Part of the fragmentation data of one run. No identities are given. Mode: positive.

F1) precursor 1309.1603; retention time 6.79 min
Mass | Int. %
--- | ---
665.569 | 100
666.571 | 73
667.571 | 21

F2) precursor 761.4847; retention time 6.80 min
Mass | Int. %
--- | ---
761.483 | 100

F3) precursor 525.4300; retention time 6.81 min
Mass | Int. %
--- | ---
85.102 | 5
89.060 | 15
133.086 | 9
171.014 | 12
177.115 | 4
271.129 | 10
327.206 | 4
439.317 | 7
440.328 | 3
481.383 | 3
507.416 | 68
508.418 | 37
509.417 | 15
510.396 | 7
525.426 | 100

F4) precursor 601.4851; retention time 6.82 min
Mass | Int. %
--- | ---
197.011 | 18
198.991 | 12
213.006 | 31
214.006 | 5
214.986 | 41
215.985 | 7
229.001 | 100
230.001 | 18
230.980 | 7
230.999 | 4
232.996 | 19
233.996 | 4
247.012 | 31
248.012 | 7
248.990 | 9
267.089 | 8
281.105 | 9
283.084 | 6
297.100 | 5
601.485 | 46

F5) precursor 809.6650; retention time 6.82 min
Mass | Int. %
--- | ---
229.003 | 1
310.923 | 1
747.534 | 3
809.666 | 100

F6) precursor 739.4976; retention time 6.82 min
Mass | Int. %
--- | ---
91.059 | 4
147.120 | 7
171.014 | 8
197.012 | 11
198.991 | 6
209.051 | 4
213.006 | 17
214.986 | 25
215.989 | 4
229.001 | 66
230.001 | 9
230.980 | 5
232.996 | 12
239.112 | 7
240.987 | 4
247.012 | 17
248.995 | 7
254.962 | 8
254.999 | 5
267.089 | 15
281.105 | 15
283.090 | 11
297.100 | 9
299.079 | 8
307.211 | 17
311.125 | 23
312.134 | 4
325.077 | 5
339.099 | 4
409.172 | 5
433.242 | 4
433.298 | 100
434.300 | 40
435.297 | 10
447.347 | 6
579.373 | 5

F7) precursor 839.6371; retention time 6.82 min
Mass | Int. %
--- | ---
110.851 | 1
198.086 | 1
411.183 | 1
520.020 | 1
821.644 | 3
822.637 | 1
839.638 | 100

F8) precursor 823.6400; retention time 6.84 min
Mass | Int. %
--- | ---
229.132 | 2
282.143 | 2
574.127 | 2
580.137 | 2
706.164 | 2
786.093 | 2
823.646 | 100

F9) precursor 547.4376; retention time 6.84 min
Mass | Int. %
--- | ---
89.061 | 4
200.240 | 21
201.242 | 5
209.048 | 100
210.051 | 14
293.146 | 18
461.339 | 13
547.444 | 27

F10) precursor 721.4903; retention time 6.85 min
Mass | Int. %
--- | ---
75.027 | 11
77.043 | 19
79.022 | 8
83.086 | 12
91.058 | 83
93.037 | 25
105.073 | 32
119.090 | 7
129.111 | 7
133.106 | 20
147.120 | 100
148.122 | 11
161.138 | 9
165.132 | 8
217.198 | 26
231.217 | 12
447.357 | 6

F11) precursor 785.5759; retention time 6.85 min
Mass | Int. %
--- | ---
179.013 | 1
229.004 | 7
247.014 | 1
785.576 | 100

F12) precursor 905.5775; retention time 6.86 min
Mass | Int. %
--- | ---
365.907 | 1
398.794 | 1
419.475 | 1
613.059 | 1
820.268 | 1
905.580 | 100

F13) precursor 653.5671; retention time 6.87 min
Mass | Int. %
--- | ---
153.003 | 11
155.021 | 16
167.021 | 13
169.037 | 17
171.014 | 78
185.029 | 66
186.033 | 6
200.239 | 5
407.301 | 11
653.573 | 100

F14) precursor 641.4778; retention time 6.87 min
Mass | Int. %
--- | ---
171.014 | 2
213.009 | 1
214.986 | 2
229.001 | 4
232.999 | 1
247.015 | 1
433.305 | 1
601.485 | 7
602.496 | 2
641.478 | 100

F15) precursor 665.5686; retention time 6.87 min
Mass | Int. %
--- | ---
153.003 | 12
155.019 | 22
171.014 | 100
172.013 | 4
391.305 | 20
407.299 | 4
643.587 | 17
644.590 | 5
665.569 | 66

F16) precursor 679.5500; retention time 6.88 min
Mass | Int. %
--- | ---
200.239 | 1
383.147 | 1
439.211 | 1
495.261 | 2
551.336 | 1
679.547 | 100

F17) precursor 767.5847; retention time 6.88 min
Mass | Int. %
--- | ---
130.161 | 1
150.910 | 1
175.790 | 1
197.014 | 1
200.240 | 1
213.008 | 2
214.988 | 2
229.002 | 7
231.828 | 1
247.015 | 2
248.995 | 1
403.906 | 1
749.541 | 1
767.581 | 100

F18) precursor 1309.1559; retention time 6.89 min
Mass | Int. %
--- | ---
665.569 | 100
666.571 | 75
667.569 | 21

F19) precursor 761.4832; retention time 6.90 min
Mass | Int. %
--- | ---
761.483 | 100

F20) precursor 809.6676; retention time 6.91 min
Mass | Int. %
--- | ---
229.003 | 1
747.534 | 2
809.666 | 100

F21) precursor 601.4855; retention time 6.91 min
Mass | Int. %
--- | ---
197.011 | 18
198.991 | 11
213.006 | 29
214.007 | 6
214.986 | 37
215.986 | 6
229.001 | 100
230.001 | 17
230.980 | 8
230.999 | 5
232.996 | 25
233.996 | 4
247.012 | 33
248.011 | 5
248.990 | 9
267.089 | 8
281.105 | 12
283.083 | 6
297.101 | 6
447.347 | 4
601.485 | 58

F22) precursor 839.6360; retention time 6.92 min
Mass | Int. %
--- | ---
141.127 | 1
509.352 | 1
603.792 | 1
677.532 | 1
821.642 | 1
822.644 | 1
839.638 | 100

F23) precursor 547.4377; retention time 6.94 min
Mass | Int. %
--- | ---
101.072 | 5
115.876 | 4
130.160 | 5
200.222 | 6
200.240 | 30
201.243 | 9
209.048 | 100
210.052 | 8
211.047 | 5
293.147 | 20
547.431 | 21

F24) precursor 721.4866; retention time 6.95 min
Mass | Int. %
--- | ---
75.027 | 8
77.042 | 16
83.087 | 7
91.058 | 71
93.037 | 16
105.073 | 26
129.111 | 8
133.104 | 20
147.120 | 100
148.125 | 10
161.138 | 7
165.133 | 11
217.198 | 31
231.214 | 13

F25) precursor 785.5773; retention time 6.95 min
Mass | Int. %
--- | ---
124.089 | 2
195.005 | 1
200.239 | 3
213.010 | 2
214.990 | 1
229.005 | 8
247.015 | 3
330.186 | 2
389.975 | 1
449.184 | 2
771.211 | 2
785.575 | 100

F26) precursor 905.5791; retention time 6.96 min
Mass | Int. %
--- | ---
112.023 | 1
242.287 | 1
326.800 | 1
398.200 | 1
430.190 | 1
454.106 | 1
716.417 | 1
768.598 | 1
869.730 | 1
905.580 | 100

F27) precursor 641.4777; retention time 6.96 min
Mass | Int. %
--- | ---
171.016 | 3
198.993 | 1
213.009 | 1
214.985 | 2
229.001 | 4
233.000 | 1
247.016 | 1
267.092 | 1
433.307 | 1
601.486 | 5
602.501 | 1
641.478 | 100

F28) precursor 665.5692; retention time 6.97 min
Mass | Int. %
--- | ---
153.003 | 11
155.019 | 22
171.014 | 100
172.014 | 4
391.306 | 18
643.587 | 14
644.589 | 4
665.569 | 59

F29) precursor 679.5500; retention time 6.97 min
Mass | Int. %
--- | ---
429.286 | 1
495.275 | 1
619.479 | 1
663.457 | 1
679.548 | 100

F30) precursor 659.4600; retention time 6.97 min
Mass | Int. %
--- | ---
153.005 | 5
155.019 | 9
171.014 | 41
172.016 | 2
391.306 | 7
419.254 | 5
491.282 | 2
643.587 | 12
659.462 | 100

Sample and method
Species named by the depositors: Homo sapiens
Instrument: Q Exactive
Preparation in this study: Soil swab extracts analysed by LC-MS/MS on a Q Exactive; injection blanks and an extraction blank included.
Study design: Soil collected beneath the left hip of two human corpses in a forensic decomposition study was sampled at multiple time points after placement. The design follows soil metabolite changes over days of decomposition, including before and after rupture.
This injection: time: 4 days since placement; treatment: corpse decomposition; setting: pine forest; material: soil beneath corpse left hip; health: pre rupture
Data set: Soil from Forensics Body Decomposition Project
